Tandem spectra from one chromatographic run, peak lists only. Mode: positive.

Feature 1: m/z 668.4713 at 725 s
less abundant: 117.0946, 380.2478, 467.8111, 496.3341, 505.3318, 525.3522
abundant: 226.9551, 409.2730, 438.2877, 467.3112

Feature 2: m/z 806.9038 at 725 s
abundant: 99.0839, 117.0953, 157.1270, 409.2698, 446.2874, 447.2960, 475.3085, 496.3304, 563.3751, 591.3907

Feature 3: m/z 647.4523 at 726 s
less abundant: 431.2791, 489.3214, 496.3289, 518.8464, 525.3530, 525.8560, 554.3707, 644.9360
abundant: 645.1907, 645.4346

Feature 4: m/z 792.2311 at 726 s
abundant: 117.0954, 175.1376, 424.2762, 438.2928, 447.2928, 453.2939, 467.3137, 511.3358, 744.8497, 745.1821

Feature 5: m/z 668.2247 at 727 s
less abundant: 158.9671, 407.2307, 409.2733, 467.3072, 505.3302, 648.4434
abundant: 117.0944, 226.9555, 496.3315, 648.6904

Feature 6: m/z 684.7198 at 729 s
less abundant: 670.4515, 670.6972, 670.9573, 682.4616, 682.7169
abundant: 681.4565, 681.7061, 681.9586, 682.2086, 684.7180

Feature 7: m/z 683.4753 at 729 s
low abundance: 389.2502, 438.2915, 467.3127, 621.4091, 670.9571, 680.4647
less abundant: 525.3518
abundant: 681.4604, 681.7070, 681.9584

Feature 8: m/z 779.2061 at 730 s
low abundance: 117.0943, 157.1250, 175.1371, 431.2852, 438.2897, 447.2938, 467.3086, 489.3227, 547.3727
abundant: 779.2053

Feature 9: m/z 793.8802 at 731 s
low abundance: 117.0944, 175.1372, 395.2539, 424.2733, 438.2900, 453.2953, 467.3097, 496.3342, 737.5023
abundant: 793.8812

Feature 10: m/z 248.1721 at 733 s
low abundance: 83.0645, 107.0643, 149.0944, 165.1165
less abundant: 125.0942, 148.0902
abundant: 124.0906

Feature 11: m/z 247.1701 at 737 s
low abundance: 107.0633, 149.0951, 165.1185
less abundant: 125.0953, 148.0907
abundant: 124.0908

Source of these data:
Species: Mus musculus
Instrument: impact
Infection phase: post
Health: Chagas disease (infected)
Time: day 14 post-infection
Extract: 50% methanol
Treatment: Trypanosoma cruzi infection (CL+Luc)
Method: LC-MS C18 positive ESI, maXis Impact
Material: feces
Latitude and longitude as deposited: 32.84 N, 117.26 W
